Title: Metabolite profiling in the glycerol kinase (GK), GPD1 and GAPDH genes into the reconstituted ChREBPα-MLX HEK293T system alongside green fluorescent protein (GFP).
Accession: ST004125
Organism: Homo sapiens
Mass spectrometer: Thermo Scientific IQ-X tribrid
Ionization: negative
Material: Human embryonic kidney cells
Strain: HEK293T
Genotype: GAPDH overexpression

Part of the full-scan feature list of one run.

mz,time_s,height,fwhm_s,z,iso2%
239.140,438,1.6e4,27,-,-
334.125,438,1.6e4,4,-,-
149.045,438,1.5e4,21,-,-
327.181,438,1.5e4,9,-,-
149.994,438,1.5e4,21,-,-
170.082,438,1.5e4,7,-,-
78.967,438,1.5e4,19,-,-
216.088,438,1.5e4,15,-,-
238.108,438,1.5e4,12,-,-
88.033,438,1.4e4,12,-,-
136.040,438,1.4e4,13,-,-
163.061,438,1.4e4,15,-,-
157.087,438,1.4e4,18,-,-
433.056,438,1.4e4,4,-,-
233.067,438,1.4e4,6,-,-
138.056,438,1.4e4,11,-,-
184.061,438,1.4e4,9,-,-
141.019,438,1.4e4,15,-,-
123.020,438,1.3e4,6,-,-
172.098,438,1.3e4,27,-,-
221.066,438,1.2e4,14,-,-
160.949,438,1.2e4,17,-,-
357.141,438,1.2e4,12,-,-
140.035,438,1.2e4,22,-,-
119.976,438,1.1e4,23,-,-
188.093,438,1.1e4,9,-,-
98.967,440,1.9e5,18,-,-
102.020,440,1.2e5,18,-,-
137.036,440,7.0e4,9,-,-
72.009,440,5.3e4,15,-,-
93.046,440,4.9e4,6,-,-
260.023,440,4.7e4,10,-,-
134.895,440,3.5e4,10,-,-
103.040,440,3.2e4,26,-,-
132.868,440,3.0e4,9,-,-
111.009,440,2.8e4,9,-,-
169.098,440,2.5e4,9,-,-
365.051,440,2.2e4,6,-,-
100.004,440,2.1e4,26,-,-
241.012,440,1.7e4,7,-,-
205.072,440,1.6e4,12,-,-
136.892,440,1.5e4,6,-,-
81.046,440,1.5e4,25,-,-
200.056,441,1.5e5,9,1,-
331.555,441,1.4e5,7,2,-
162.023,441,9.4e4,6,-,-
89.037,441,8.6e4,9,-,-
87.045,441,6.5e4,9,-,-
152.044,441,6.1e4,12,-,-
245.078,441,5.3e4,10,-,-
174.077,441,4.9e4,9,-,-
89.021,441,4.8e4,12,-,-
106.041,441,4.3e4,25,-,-
185.057,441,4.0e4,12,-,-
265.019,441,3.8e4,7,-,-
73.791,441,3.1e4,6,-,-
117.056,441,3.0e4,10,-,-
343.995,441,2.9e4,10,-,-
171.066,441,2.8e4,10,-,-
291.083,441,2.6e4,7,-,-
245.125,441,2.4e4,6,-,-
203.067,441,2.3e4,6,-,-
310.125,441,1.8e4,7,-,-
295.093,441,1.6e4,13,-,-
143.035,443,1.2e5,26,-,-
926.255,443,1.0e5,6,1,-
299.087,443,9.5e4,7,-,-
168.036,443,1.4e4,6,-,-
543.163,443,1.2e4,6,-,-
341.149,443,1.2e4,6,-,-
261.132,444,1.3e5,7,-,-
283.113,444,1.1e5,9,-,-
392.201,444,6.6e4,6,-,-
654.339,444,5.7e4,6,-,-
166.039,444,5.0e4,9,-,-
97.028,444,3.6e4,9,-,-
785.409,444,3.4e4,6,-,-
114.067,444,1.6e4,9,-,-
297.108,444,1.2e4,6,-,-
649.303,446,1.2e5,6,-,-
131.059,446,5.6e4,9,-,-
158.057,446,3.8e4,10,-,-
644.267,447,1.8e5,6,-,-
428.109,447,1.8e5,6,-,-
226.048,447,1.4e5,7,-,-
80.965,447,1.2e5,13,-,-
368.088,447,1.2e5,6,-,-
775.336,447,1.2e5,6,-,-
694.248,447,9.9e4,6,-,-
125.001,447,9.8e4,7,-,-
302.101,447,9.1e4,7,-,-
217.119,447,8.3e4,6,-,-
603.158,447,8.1e4,6,1,-
152.996,447,8.1e4,7,-,-
376.101,447,7.7e4,9,-,-
622.217,447,6.6e4,6,-,-
316.116,447,6.4e4,7,-,-
261.064,447,5.5e4,4,-,-
91.030,447,5.3e4,28,-,-
409.105,447,5.1e4,6,-,-
